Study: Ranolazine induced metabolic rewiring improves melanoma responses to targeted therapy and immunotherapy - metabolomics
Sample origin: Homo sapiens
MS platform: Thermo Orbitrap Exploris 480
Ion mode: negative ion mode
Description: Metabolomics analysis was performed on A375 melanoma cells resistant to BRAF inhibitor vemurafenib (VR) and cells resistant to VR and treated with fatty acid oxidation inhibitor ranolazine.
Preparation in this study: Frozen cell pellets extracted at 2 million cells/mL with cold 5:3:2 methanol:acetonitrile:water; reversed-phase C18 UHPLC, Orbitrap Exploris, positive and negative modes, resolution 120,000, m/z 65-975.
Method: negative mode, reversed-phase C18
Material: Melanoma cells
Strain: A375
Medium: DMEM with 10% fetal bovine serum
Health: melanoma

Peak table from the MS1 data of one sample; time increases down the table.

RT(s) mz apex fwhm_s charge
132 287.071 9.8e4 1 -
132 174.887 6.7e4 1 -
132 521.182 5.3e5 1 1
132 327.218 4.2e5 3 -
132 507.166 2.1e5 2 -
132 136.893 6.4e4 11 -
133 430.871 7.0e5 1 -
133 241.181 5.8e5 6 1
133 391.270 5.2e5 2 1
133 426.877 4.8e5 1 -
133 257.212 4.2e5 2 -
133 569.333 4.0e5 2 1
133 135.895 3.1e5 5 -
133 474.879 2.9e5 1 -
133 476.876 2.7e5 1 -
133 488.895 2.6e5 1 -
133 432.868 2.6e5 2 -
133 490.892 2.3e5 1 -
133 316.908 2.0e5 1 -
133 318.905 1.9e5 1 -
133 381.241 1.5e5 2 -
133 137.892 1.3e5 3 -
133 472.882 1.3e5 1 -
133 493.866 1.3e5 1 -
133 486.898 1.2e5 1 -
133 320.902 9.2e4 2 -
133 387.275 8.3e4 6 -
133 99.009 7.7e4 1 -
133 427.201 7.5e4 5 -
133 125.900 6.6e4 2 -
133 273.207 6.6e4 2 -
133 401.255 6.0e4 5 -
133 451.291 4.2e5 12 -
133 687.579 3.6e5 8 -
133 579.357 3.3e5 9 -
133 421.299 2.4e5 14 -
133 421.281 2.1e5 2 -
133 343.249 1.9e5 1 -
133 419.329 1.1e5 11 -
133 309.207 1.0e5 12 -
133 545.264 1.0e5 15 -
133 536.406 9.5e4 2 -
133 513.238 9.0e4 16 -
133 721.501 8.4e4 5 -
133 113.024 8.2e4 2 -
133 507.191 8.1e4 9 -
133 547.422 7.6e4 6 -
133 225.150 3.2e5 2 -
133 132.900 1.5e5 4 -
133 401.273 1.1e5 2 -
133 406.307 9.2e4 12 -
133 471.296 8.8e4 1 -
133 535.274 8.6e4 10 -
133 791.554 8.5e4 2 -
133 187.098 8.1e4 11 -
133 217.854 7.3e4 2 -
133 831.676 6.3e4 4 -
133 417.341 7.5e5 35 1
133 306.197 6.3e5 13 -
133 352.202 5.5e5 13 -
133 315.254 4.9e5 2 -
133 339.236 3.8e5 12 -
133 702.597 2.9e5 5 -
133 412.171 2.5e5 14 -
133 407.283 2.4e5 12 -
133 509.261 2.2e5 7 1
133 97.328 2.1e5 4 -
133 492.346 1.0e5 12 -
133 308.198 9.9e4 7 -
133 93.824 8.8e4 9 -
133 612.386 8.2e4 8 -
133 315.145 6.4e4 1 -
133 531.249 6.4e4 5 -
133 369.265 6.1e4 2 -
134 403.306 7.6e5 20 -
134 403.325 4.3e5 15 -
134 391.289 4.2e5 17 -
134 473.385 4.1e5 18 -
134 611.402 3.7e5 4 1
134 346.260 2.9e5 2 1
134 426.187 2.9e5 9 -
134 381.195 2.7e5 10 -
134 617.482 2.6e5 7 1
134 653.358 2.1e5 4 1
134 427.182 1.9e5 4 -
134 534.354 1.8e5 3 -
134 785.670 1.6e5 9 1
134 385.260 1.5e5 3 -
134 779.590 1.5e5 4 1
134 841.503 1.4e5 1 -
134 332.244 1.2e5 1 -
134 444.198 1.1e5 2 -
134 183.139 1.1e5 5 -
134 615.360 1.0e5 3 -
134 376.281 9.5e4 3 -
134 373.278 9.2e4 4 -
134 390.258 7.6e4 5 -
134 582.377 6.7e4 3 -
134 384.178 6.4e4 2 -
134 588.342 5.6e4 2 -
134 314.077 4.3e5 1 -
134 299.223 3.6e5 2 1
134 315.075 3.0e5 1 -
134 297.047 3.0e5 1 -
134 374.140 1.4e5 2 -
134 363.185 1.3e5 9 -
134 268.098 1.0e5 1 -
134 403.270 5.4e5 3 1
134 587.471 2.8e5 1 1
134 867.518 2.5e5 3 1
134 597.021 1.9e5 1 -
134 392.317 1.7e5 8 -
134 413.166 1.6e5 3 -
134 131.035 9.7e4 9 -
134 422.303 7.2e4 6 -
134 259.119 5.4e4 2 -
134 524.278 3.4e5 2 1
134 611.037 3.3e5 1 -
134 791.487 2.7e5 3 1
134 404.310 2.1e5 15 -
134 143.071 1.5e5 14 -
134 699.892 1.3e5 4 -
134 521.220 1.1e5 7 -
134 325.257 1.1e5 13 -
134 379.226 9.2e4 1 -
134 451.307 7.9e4 2 -
135 629.027 1.9e5 1 -
135 597.368 1.8e5 8 -
135 457.212 7.8e4 7 -
135 325.239 1.9e5 2 -
135 307.200 1.6e5 6 -
135 632.002 1.4e5 1 -
135 615.012 1.4e5 1 -
135 427.190 7.8e4 5 -
135 772.513 5.3e4 3 -
135 451.151 2.5e5 2 -
135 700.394 1.3e5 3 -
135 207.106 9.3e4 3 -
135 840.569 7.4e4 4 -
135 706.900 7.3e5 4 2
135 253.142 5.5e5 1 -
135 579.412 2.8e5 2 1
135 537.311 2.5e5 2 -
135 239.126 2.4e5 1 -
135 779.471 2.1e5 1 1
135 645.532 2.0e5 1 1
135 762.959 1.8e5 3 -
135 464.315 1.4e5 7 -
135 677.449 1.2e5 10 -
135 529.281 1.1e5 1 -
135 99.020 8.6e4 3 -
135 134.047 7.9e4 9 -
135 168.989 7.7e4 2 -
135 340.240 5.9e4 5 -
135 85.029 5.4e4 1 -
135 97.579 5.2e4 5 -
136 817.503 6.0e5 2 1
136 676.889 1.3e5 3 2
136 389.336 9.7e4 5 -
136 791.554 9.6e4 5 -
136 409.262 9.3e4 8 -
136 720.409 9.0e4 5 -
136 782.496 8.5e4 8 -
136 99.009 8.3e4 10 -
136 901.544 6.3e4 4 -
136 227.400 4.7e5 2 -
136 452.294 8.7e4 8 -
136 805.486 2.6e5 2 1
136 707.903 2.2e5 3 2
136 383.280 2.1e5 2 -
136 843.519 1.5e5 2 1
136 474.388 1.3e5 12 -
136 389.288 8.6e4 4 -
136 470.286 8.1e4 14 -
136 128.035 6.8e4 3 -
136 299.150 5.5e4 3 -
136 299.259 5.4e4 4 -
137 855.503 4.6e5 3 1
137 287.223 3.0e5 2 -
137 97.328 1.8e5 3 -
137 814.560 1.7e5 5 1
137 87.617 1.3e5 7 -
137 267.197 1.2e5 3 -
137 754.947 9.4e4 3 -
137 733.486 9.0e4 7 -
137 126.965 8.0e4 6 -
137 87.728 7.5e4 9 -
137 243.124 6.4e4 2 -
137 87.393 5.9e4 7 -
137 344.174 3.0e5 1 -
137 243.196 1.9e5 2 -
137 295.228 9.5e4 13 -
137 103.040 9.0e4 21 -
137 80.917 6.7e4 4 -
137 581.873 6.5e4 3 -
137 223.020 5.8e4 2 -
137 143.035 5.5e4 2 -
137 327.254 3.7e5 1 -
137 805.504 1.3e5 2 -
137 422.258 7.2e4 4 -
137 78.919 6.8e4 3 -
138 500.278 3.0e5 3 1
138 343.177 6.1e4 4 -
138 241.181 2.3e5 2 -
138 116.925 1.9e5 3 -
138 613.032 1.8e5 2 -
138 248.080 1.8e5 4 -
138 137.892 1.1e5 2 -
138 599.508 9.5e4 2 -
138 345.168 7.5e4 16 -
138 221.155 4.1e5 1 -
138 399.275 2.9e5 1 -
138 581.371 1.3e5 4 -
138 160.937 5.5e4 3 -
138 549.290 1.1e5 4 -
138 763.462 9.0e4 3 -
139 911.566 6.3e4 1 -
139 785.517 5.6e4 2 -
139 426.188 2.9e5 6 -
139 411.234 1.8e5 11 -
139 526.203 1.7e5 1 -
139 469.293 1.7e5 6 -
139 527.253 1.7e5 19 -
139 375.278 1.5e5 5 -
139 759.582 9.3e4 4 -
139 197.155 9.3e4 3 -
139 455.277 9.2e4 10 -
139 273.134 8.3e4 11 -
139 786.505 6.7e4 3 -
139 869.517 4.7e5 2 1
139 762.506 3.7e5 10 1
139 342.178 3.4e5 15 -
139 424.274 2.6e5 17 -
139 408.269 2.2e5 5 -
139 887.563 1.6e5 9 1
139 487.419 1.4e5 2 -
139 368.219 1.2e5 8 -
139 472.258 1.1e5 15 -
139 413.231 9.8e4 5 -
139 734.534 8.3e4 5 -
139 100.934 7.2e4 4 -
139 200.986 7.0e4 2 -
139 112.955 6.2e4 3 -
140 389.326 4.3e5 28 -
140 535.403 1.8e5 6 -
140 832.508 1.4e5 4 -
140 371.280 1.3e5 2 -
140 743.487 1.3e5 4 1
140 420.154 1.2e5 4 -
140 393.312 9.3e4 4 -
140 355.285 9.0e4 2 -
140 393.286 7.8e4 4 -
140 413.291 6.5e4 3 -
140 535.274 6.3e4 3 -
140 533.352 4.0e5 9 -
140 594.377 2.1e5 12 -
140 552.273 1.6e5 2 -
140 643.534 1.3e5 2 -
140 551.362 1.1e5 6 -
140 481.302 1.1e5 18 -
140 379.147 1.0e5 2 -
140 395.239 9.7e4 5 -
140 129.092 9.4e4 4 -
140 152.002 7.8e4 6 -
140 255.087 5.4e4 2 -
140 86.025 6.4e4 3 -
140 113.024 6.1e4 10 -
140 315.254 5.5e4 2 -
140 233.155 6.2e5 1 -
140 389.292 5.8e5 6 -
140 449.312 1.0e5 1 -
140 119.035 9.1e4 7 -
140 461.203 8.6e4 4 -
140 127.040 8.0e4 15 -
140 301.238 7.3e4 2 -
140 69.009 5.3e4 3 -
141 515.450 5.7e5 2 1
141 525.201 4.2e5 12 -
141 397.254 3.8e5 20 -
141 831.503 2.2e5 5 -
141 186.158 1.9e5 3 -
141 97.328 1.8e5 6 -
141 355.249 1.8e5 3 -
141 399.252 1.6e5 9 -
141 368.193 1.6e5 12 -
141 758.579 1.5e5 6 -
141 545.264 1.0e5 4 -
141 744.563 8.6e4 5 -
141 911.566 7.4e4 2 -
141 406.308 7.1e4 4 -
141 213.150 6.9e4 2 -
141 580.866 6.8e4 6 -
141 472.267 6.3e4 3 -
141 383.280 6.0e4 1 -
141 491.359 2.3e5 2 -
141 91.058 1.8e5 2 -
141 342.173 1.6e5 5 -
141 119.947 1.3e5 10 -
141 201.906 9.9e4 33 -
141 593.428 9.6e4 2 -
141 404.328 8.5e4 6 -
141 406.263 6.9e4 3 -
141 495.318 5.4e4 1 -
141 243.087 5.3e4 3 -
141 433.317 6.0e5 3 1
141 409.273 3.7e5 4 1
141 419.302 3.2e5 3 1
141 319.213 2.1e5 2 -
141 436.292 1.4e5 2 -
141 309.184 1.4e5 1 -
141 102.957 8.4e4 7 -
141 91.170 7.8e4 2 -
141 137.892 6.5e4 5 -
141 586.532 6.5e4 5 -
141 111.000 6.0e4 2 -
141 156.991 5.5e4 2 -
141 769.502 2.3e5 3 -
141 166.994 1.2e5 21 -
141 536.407 8.2e4 3 -
141 398.258 7.6e4 9 -
141 590.338 7.3e4 2 -
141 536.283 5.8e4 4 -
142 446.242 1.6e5 6 -
142 629.003 7.4e4 1 -
142 285.207 7.1e4 2 -
142 721.501 6.1e4 2 -
142 790.530 5.9e4 4 -
142 423.074 1.3e5 1 -
142 375.277 1.2e5 6 -
142 390.295 1.2e5 8 -
142 568.982 1.1e5 1 -
142 389.342 7.5e4 2 -
142 185.118 7.4e4 23 -
142 705.572 6.7e4 8 -
142 112.955 6.7e4 3 -
142 131.990 5.9e4 3 -
142 761.553 5.7e4 3 -
142 283.228 1.9e5 3 -
142 401.141 1.5e5 13 -
142 526.294 1.3e5 3 -
142 770.506 1.2e5 4 -
142 563.249 8.3e4 6 -
142 791.555 7.4e4 4 -
142 341.181 5.8e4 2 -
142 277.184 5.4e4 3 -
143 140.986 7.8e4 3 -
143 653.459 7.3e4 8 -
143 415.270 6.7e4 2 -
143 442.266 6.2e4 3 -
143 612.386 5.8e4 2 -
143 93.824 5.6e4 2 -
143 285.244 1.4e5 4 -
143 403.270 1.3e5 2 -
143 418.289 1.2e5 3 -
143 561.438 1.0e5 22 -
143 846.539 9.2e4 1 -
143 389.255 8.5e4 2 -
143 845.535 8.0e4 2 -
143 287.994 7.9e4 2 -
143 327.180 7.4e4 9 -
143 259.013 6.6e4 4 -
143 413.291 9.3e4 2 -
143 257.212 7.7e4 2 -
143 201.077 6.1e4 3 -
143 74.025 5.8e4 5 -
143 106.041 6.4e5 2 -
143 563.353 1.6e5 2 -
143 427.306 1.2e5 2 -
143 125.900 6.4e4 3 -
144 98.171 4.1e5 1 -
144 95.280 3.9e5 1 -
144 327.254 2.3e5 1 -
144 123.902 1.3e5 15 -
144 626.348 7.9e4 2 -
144 581.873 7.2e4 2 -
144 599.329 5.2e4 1 -
144 860.527 2.6e5 2 -
144 95.392 1.6e5 2 -
144 528.273 1.2e5 3 -
144 564.356 9.6e4 2 -
144 279.127 5.3e4 2 -
144 98.283 4.3e5 1 -
144 111.000 5.5e4 2 -
144 311.259 9.9e4 2 -
144 126.905 7.4e4 5 -
144 307.200 6.5e4 8 -
145 98.394 1.6e5 2 -
145 450.271 8.4e4 2 -
145 409.262 8.3e4 2 -
145 220.886 7.7e4 3 -
145 951.521 6.8e4 2 -
145 273.098 6.5e4 4 -
145 575.417 6.2e4 2 -
145 393.286 5.5e4 3 -
145 536.406 5.4e4 2 -
145 795.518 4.9e5 3 1
145 196.028 1.3e5 3 -
145 599.508 1.1e5 3 1
145 581.372 8.3e4 4 -
145 273.134 6.6e4 4 -
